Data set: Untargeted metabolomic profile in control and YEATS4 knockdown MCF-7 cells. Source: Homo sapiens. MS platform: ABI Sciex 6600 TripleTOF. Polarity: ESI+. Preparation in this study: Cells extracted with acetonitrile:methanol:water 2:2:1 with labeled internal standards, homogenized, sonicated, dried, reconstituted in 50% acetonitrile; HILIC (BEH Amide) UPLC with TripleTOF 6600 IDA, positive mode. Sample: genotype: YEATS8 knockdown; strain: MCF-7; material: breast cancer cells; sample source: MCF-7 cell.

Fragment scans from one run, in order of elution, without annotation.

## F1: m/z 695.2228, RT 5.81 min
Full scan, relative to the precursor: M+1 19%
mz:191.0453 ab:9
mz:359.1012 ab:21
mz:381.0901 ab:4
mz:527.1606 ab:100
mz:549.1495 ab:7
mz:695.2195 ab:17

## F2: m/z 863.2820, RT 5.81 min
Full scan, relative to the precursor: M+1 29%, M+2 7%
mz:191.0473 ab:2
mz:359.1012 ab:6
mz:381.0901 ab:3
mz:527.1671 ab:94
mz:549.1561 ab:6
mz:571.1308 ab:1
mz:695.2269 ab:36
mz:696.2130 ab:2
mz:717.2051 ab:26
mz:863.2786 ab:100

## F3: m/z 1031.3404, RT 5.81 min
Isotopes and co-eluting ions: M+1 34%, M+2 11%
mz:184.2003 ab:1
mz:198.2210 ab:1
mz:282.8080 ab:1
mz:359.0959 ab:1
mz:409.1269 ab:1
mz:453.4187 ab:1
mz:513.1859 ab:1
mz:515.0405 ab:1
mz:515.2829 ab:1
mz:527.1767 ab:9
mz:549.1660 ab:1
mz:695.2232 ab:19
mz:717.2014 ab:3
mz:739.1967 ab:1
mz:863.2869 ab:17
mz:864.2781 ab:2
mz:885.2560 ab:16
mz:1031.3491 ab:100

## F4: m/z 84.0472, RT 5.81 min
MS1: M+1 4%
mz:40.0106 ab:1
mz:41.0404 ab:24
mz:41.9147 ab:1
mz:42.0349 ab:21
mz:43.0560 ab:10
mz:44.0167 ab:7
mz:45.0059 ab:1
mz:49.0597 ab:1
mz:51.0541 ab:1
mz:54.0398 ab:1
mz:55.0226 ab:6
mz:55.8902 ab:1
mz:56.0521 ab:100
mz:57.0349 ab:4
mz:57.9620 ab:1
mz:59.0574 ab:1
mz:74.0916 ab:1
mz:84.0478 ab:40

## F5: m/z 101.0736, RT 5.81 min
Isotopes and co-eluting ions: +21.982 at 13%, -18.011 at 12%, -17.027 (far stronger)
mz:41.0395 ab:11
mz:43.0182 ab:2
mz:44.0157 ab:1
mz:45.0624 ab:1
mz:56.0500 ab:100
mz:59.0639 ab:1
mz:66.0357 ab:1
mz:84.0478 ab:15

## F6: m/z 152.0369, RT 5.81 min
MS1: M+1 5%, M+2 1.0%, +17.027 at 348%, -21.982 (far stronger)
mz:56.0510 ab:17
mz:74.0239 ab:1
mz:84.0465 ab:100
mz:85.0298 ab:1
mz:130.0540 ab:2

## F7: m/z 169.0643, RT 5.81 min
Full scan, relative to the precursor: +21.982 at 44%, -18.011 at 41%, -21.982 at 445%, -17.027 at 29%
mz:40.9621 ab:20
mz:50.0490 ab:10
mz:68.0448 ab:10
mz:77.0356 ab:10
mz:79.0531 ab:10
mz:83.0509 ab:10
mz:89.0813 ab:10
mz:96.0489 ab:29
mz:96.9089 ab:10
mz:106.0653 ab:10
mz:110.0902 ab:10
mz:111.0315 ab:10
mz:123.0603 ab:10
mz:124.0397 ab:49
mz:134.0656 ab:100
mz:136.0205 ab:10
mz:151.0561 ab:29
mz:152.0770 ab:20

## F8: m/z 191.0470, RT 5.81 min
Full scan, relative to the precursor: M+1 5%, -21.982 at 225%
mz:41.0395 ab:19
mz:44.0521 ab:13
mz:45.0464 ab:19
mz:56.0510 ab:13
mz:62.0625 ab:26
mz:62.9815 ab:56
mz:68.0494 ab:6
mz:84.0452 ab:100
mz:84.8938 ab:6
mz:110.0637 ab:6
mz:117.9556 ab:6
mz:128.0727 ab:13
mz:130.0604 ab:6
mz:134.0705 ab:13
mz:141.8846 ab:6
mz:156.0506 ab:6
mz:173.0356 ab:13
mz:191.0475 ab:32

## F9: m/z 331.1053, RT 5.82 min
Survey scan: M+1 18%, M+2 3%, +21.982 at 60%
mz:55.9837 ab:2
mz:67.9834 ab:2
mz:70.0639 ab:2
mz:84.0478 ab:2
mz:96.0145 ab:3
mz:97.9924 ab:3
mz:98.9868 ab:3
mz:113.9875 ab:3
mz:124.0116 ab:50
mz:139.0216 ab:3
mz:141.0355 ab:15
mz:142.0202 ab:3
mz:167.0215 ab:3
mz:185.0292 ab:100
mz:203.0384 ab:5
mz:295.0867 ab:3
mz:313.0925 ab:6
mz:314.0755 ab:3

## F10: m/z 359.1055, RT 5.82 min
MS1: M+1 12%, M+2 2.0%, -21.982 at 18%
mz:173.0356 ab:4
mz:185.0273 ab:2
mz:191.0475 ab:100

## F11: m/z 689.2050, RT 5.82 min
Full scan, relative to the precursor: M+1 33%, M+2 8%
mz:101.1405 ab:1
mz:173.0338 ab:5
mz:191.0494 ab:53
mz:353.0923 ab:9
mz:359.1017 ab:4
mz:368.8853 ab:2
mz:375.0760 ab:5
mz:397.0486 ab:2
mz:502.0286 ab:2
mz:505.1602 ab:5
mz:507.1174 ab:2
mz:521.1412 ab:100
mz:522.1395 ab:2
mz:525.1206 ab:15
mz:527.1547 ab:6
mz:543.1333 ab:86
mz:673.2231 ab:2
mz:689.2118 ab:88

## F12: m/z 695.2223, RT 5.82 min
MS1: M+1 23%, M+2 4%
mz:191.0455 ab:5
mz:359.1017 ab:23
mz:381.0824 ab:3
mz:527.1644 ab:100
mz:528.1652 ab:2
mz:543.1300 ab:3
mz:549.1501 ab:12
mz:689.2081 ab:3
mz:695.2240 ab:19

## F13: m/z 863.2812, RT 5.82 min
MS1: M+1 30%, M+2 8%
mz:191.0436 ab:1
mz:213.0268 ab:1
mz:359.1096 ab:7
mz:381.0906 ab:3
mz:525.5522 ab:2
mz:527.1612 ab:100
mz:528.1652 ab:1
mz:549.1567 ab:8
mz:571.1281 ab:3
mz:695.2240 ab:54
mz:696.2137 ab:2
mz:717.1984 ab:33
mz:718.2300 ab:1
mz:860.6512 ab:1
mz:863.2837 ab:94

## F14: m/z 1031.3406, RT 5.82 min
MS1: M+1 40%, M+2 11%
mz:118.9513 ab:1
mz:154.0329 ab:1
mz:191.0513 ab:1
mz:350.8090 ab:1
mz:359.1043 ab:1
mz:381.0631 ab:1
mz:527.1612 ab:13
mz:534.9402 ab:1
mz:549.1468 ab:1
mz:687.5820 ab:1
mz:695.2314 ab:28
mz:717.2134 ab:6
mz:739.1823 ab:1
mz:863.2795 ab:25
mz:864.2709 ab:1
mz:885.2612 ab:15
mz:1028.1979 ab:1
mz:1031.3323 ab:100

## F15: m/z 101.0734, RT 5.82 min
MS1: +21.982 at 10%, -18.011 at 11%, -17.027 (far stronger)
mz:41.0413 ab:9
mz:42.0367 ab:6
mz:43.0062 ab:3
mz:43.9747 ab:3
mz:45.0002 ab:3
mz:56.0510 ab:100
mz:56.9267 ab:3
mz:58.9182 ab:3
mz:59.0347 ab:3
mz:64.0185 ab:3
mz:64.9994 ab:3
mz:66.0346 ab:3
mz:72.0494 ab:3
mz:72.9576 ab:3
mz:83.0407 ab:3
mz:84.0465 ab:37
mz:87.0792 ab:3
mz:88.9859 ab:3

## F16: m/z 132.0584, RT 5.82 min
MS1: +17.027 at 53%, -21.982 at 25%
mz:41.0386 ab:27
mz:42.0358 ab:4
mz:43.0302 ab:15
mz:44.0503 ab:98
mz:45.0332 ab:3
mz:46.0175 ab:4
mz:47.0104 ab:3
mz:56.0521 ab:15
mz:57.0582 ab:8
mz:58.0669 ab:11
mz:68.0517 ab:100
mz:72.0565 ab:4
mz:84.0452 ab:54
mz:85.0285 ab:4
mz:86.0606 ab:74
mz:87.0372 ab:8
mz:90.0576 ab:4
mz:97.0224 ab:4

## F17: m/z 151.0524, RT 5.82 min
mz:41.0368 ab:50
mz:42.0194 ab:43
mz:45.0351 ab:100
mz:49.9963 ab:43
mz:51.0632 ab:43
mz:55.9532 ab:50
mz:58.9074 ab:43
mz:59.0574 ab:43
mz:60.0236 ab:43
mz:63.0061 ab:43
mz:68.0517 ab:100
mz:74.0505 ab:43
mz:75.0869 ab:43
mz:76.0030 ab:43
mz:76.9431 ab:43
mz:77.0517 ab:43
mz:77.9499 ab:50
mz:86.0488 ab:100

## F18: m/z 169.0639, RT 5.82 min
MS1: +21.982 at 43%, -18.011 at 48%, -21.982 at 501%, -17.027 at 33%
mz:41.0377 ab:12
mz:57.0688 ab:24
mz:65.8965 ab:10
mz:66.0175 ab:10
mz:66.9652 ab:10
mz:68.0564 ab:12
mz:69.0372 ab:10
mz:70.0345 ab:10
mz:95.0625 ab:35
mz:96.0462 ab:47
mz:110.0991 ab:12
mz:123.0603 ab:12
mz:124.0366 ab:47
mz:125.0891 ab:12
mz:134.0623 ab:100
mz:144.1434 ab:12
mz:151.0510 ab:35
mz:152.0770 ab:24

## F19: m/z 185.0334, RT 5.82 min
mz:47.0625 ab:9
mz:55.9869 ab:9
mz:60.9351 ab:9
mz:67.9822 ab:18
mz:71.0733 ab:18
mz:72.0720 ab:9
mz:72.9600 ab:9
mz:83.0036 ab:9
mz:83.9756 ab:9
mz:87.1028 ab:35
mz:93.0088 ab:9
mz:96.0159 ab:26
mz:97.9938 ab:26
mz:98.9840 ab:9
mz:102.9706 ab:44
mz:113.0038 ab:18
mz:124.0100 ab:100
mz:126.0087 ab:26

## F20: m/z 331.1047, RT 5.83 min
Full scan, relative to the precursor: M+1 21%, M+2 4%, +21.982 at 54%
mz:67.9857 ab:1
mz:70.0675 ab:2
mz:96.0117 ab:3
mz:97.9938 ab:3
mz:98.9868 ab:1
mz:121.9947 ab:2
mz:124.0084 ab:46
mz:139.0199 ab:5
mz:141.0371 ab:7
mz:142.0252 ab:6
mz:157.0264 ab:1
mz:167.0233 ab:1
mz:185.0292 ab:100
mz:203.0424 ab:7
mz:206.0674 ab:1
mz:295.0843 ab:3
mz:313.0950 ab:12
mz:314.0780 ab:2

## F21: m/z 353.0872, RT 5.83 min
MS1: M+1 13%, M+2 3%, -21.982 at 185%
mz:124.0069 ab:20
mz:141.0405 ab:4
mz:183.0198 ab:4
mz:185.0292 ab:49
mz:188.9978 ab:6
mz:189.9825 ab:6
mz:203.0364 ab:8
mz:207.0106 ab:100
mz:221.0243 ab:4
mz:225.0224 ab:6
mz:274.0546 ab:4
mz:282.0526 ab:6
mz:290.0531 ab:4
mz:317.0689 ab:8
mz:318.0506 ab:6
mz:335.0698 ab:41
mz:336.0661 ab:10
mz:353.0870 ab:97

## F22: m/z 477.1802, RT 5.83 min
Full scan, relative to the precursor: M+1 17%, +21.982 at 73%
mz:124.0100 ab:2
mz:147.0840 ab:1
mz:185.0292 ab:20
mz:203.0404 ab:2
mz:207.0106 ab:1
mz:295.0770 ab:1
mz:313.0925 ab:25
mz:314.0780 ab:25
mz:330.1054 ab:1
mz:331.1045 ab:100
mz:335.0698 ab:1
mz:353.0843 ab:3

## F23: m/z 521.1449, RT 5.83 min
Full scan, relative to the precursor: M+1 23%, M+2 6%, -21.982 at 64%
mz:185.0311 ab:2
mz:191.0455 ab:11
mz:207.0228 ab:3
mz:313.0950 ab:3
mz:314.0880 ab:3
mz:331.1096 ab:13
mz:335.0775 ab:3
mz:340.0273 ab:3
mz:353.0896 ab:100
mz:357.0645 ab:9
mz:358.0398 ab:3
mz:359.1096 ab:3
mz:369.1202 ab:2
mz:375.0706 ab:56
mz:376.0756 ab:2
mz:393.0792 ab:2
mz:519.0868 ab:2
mz:521.1509 ab:86

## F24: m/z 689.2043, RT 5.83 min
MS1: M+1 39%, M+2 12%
mz:191.0513 ab:3
mz:353.0923 ab:14
mz:357.0460 ab:3
mz:359.1017 ab:3
mz:375.0733 ab:7
mz:505.1571 ab:3
mz:507.1015 ab:2
mz:521.1445 ab:100
mz:522.1395 ab:2
mz:525.1303 ab:9
mz:527.1612 ab:3
mz:543.1267 ab:89
mz:544.1229 ab:2
mz:559.1011 ab:2
mz:683.1964 ab:2
mz:687.0625 ab:2
mz:689.2118 ab:95

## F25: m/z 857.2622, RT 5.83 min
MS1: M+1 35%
mz:191.0436 ab:2
mz:210.1872 ab:2
mz:215.8854 ab:2
mz:274.1174 ab:2
mz:353.0949 ab:3
mz:359.1070 ab:3
mz:505.1666 ab:3
mz:521.1509 ab:30
mz:525.1142 ab:3
mz:527.1676 ab:5
mz:543.1202 ab:20
mz:673.2158 ab:5
mz:689.1970 ab:73
mz:695.2166 ab:5
mz:705.1418 ab:3
mz:711.1779 ab:62
mz:851.2275 ab:3
mz:857.2615 ab:100

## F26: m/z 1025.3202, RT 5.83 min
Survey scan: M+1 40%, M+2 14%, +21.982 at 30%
mz:275.0536 ab:1
mz:308.2597 ab:1
mz:320.9872 ab:1
mz:346.0269 ab:1
mz:363.1504 ab:1
mz:521.1445 ab:2
mz:527.1483 ab:1
mz:543.1235 ab:1
mz:689.2007 ab:16
mz:711.1929 ab:6
mz:733.1652 ab:2
mz:857.2532 ab:14
mz:858.2698 ab:1
mz:863.3167 ab:1
mz:876.4895 ab:1
mz:879.2502 ab:35
mz:1022.1188 ab:1
mz:1025.3293 ab:100

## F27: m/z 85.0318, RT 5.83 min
mz:40.0320 ab:20
mz:41.0404 ab:17
mz:42.0367 ab:100
mz:43.0229 ab:20
mz:44.0419 ab:20
mz:44.9032 ab:17
mz:45.0247 ab:17
mz:49.0410 ab:17
mz:51.0662 ab:17
mz:55.0080 ab:40
mz:55.9901 ab:17
mz:57.0561 ab:60
mz:58.0316 ab:20
mz:58.9204 ab:17
mz:59.9453 ab:17
mz:61.9121 ab:17
mz:65.9125 ab:17
mz:68.0170 ab:20

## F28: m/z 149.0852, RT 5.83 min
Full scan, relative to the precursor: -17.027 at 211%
mz:41.0395 ab:8
mz:42.0440 ab:2
mz:43.0468 ab:1
mz:44.0130 ab:1
mz:46.0184 ab:1
mz:46.9941 ab:1
mz:48.0004 ab:1
mz:56.0500 ab:34
mz:57.0530 ab:3
mz:58.0584 ab:2
mz:62.9894 ab:1
mz:65.0391 ab:3
mz:75.0102 ab:2
mz:84.0466 ab:100
mz:85.0493 ab:23
mz:86.0502 ab:51
mz:104.0616 ab:2
mz:132.0588 ab:2

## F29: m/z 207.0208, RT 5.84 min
mz:40.9108 ab:29
mz:44.0522 ab:29
mz:46.0661 ab:29
mz:46.9353 ab:29
mz:50.9809 ab:29
mz:52.0035 ab:33
mz:52.9707 ab:29
mz:56.0490 ab:67
mz:58.0573 ab:33
mz:59.0607 ab:29
mz:61.0208 ab:29
mz:62.0759 ab:29
mz:84.0453 ab:100
mz:85.0519 ab:33
mz:86.0489 ab:100
mz:124.0258 ab:33
mz:129.0113 ab:29
mz:189.0521 ab:33

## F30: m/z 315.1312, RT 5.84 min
mz:82.0143 ab:2
mz:84.0491 ab:2
mz:124.0430 ab:6
mz:125.0593 ab:2
mz:141.0573 ab:5
mz:151.0545 ab:100
mz:152.0355 ab:62
mz:169.0657 ab:55
mz:181.0499 ab:4
mz:187.0670 ab:2
mz:189.0560 ab:2
mz:208.1001 ab:4
mz:226.0779 ab:4
mz:227.0531 ab:5
mz:244.0841 ab:2
mz:252.0836 ab:5
mz:297.1183 ab:4
mz:298.0953 ab:5
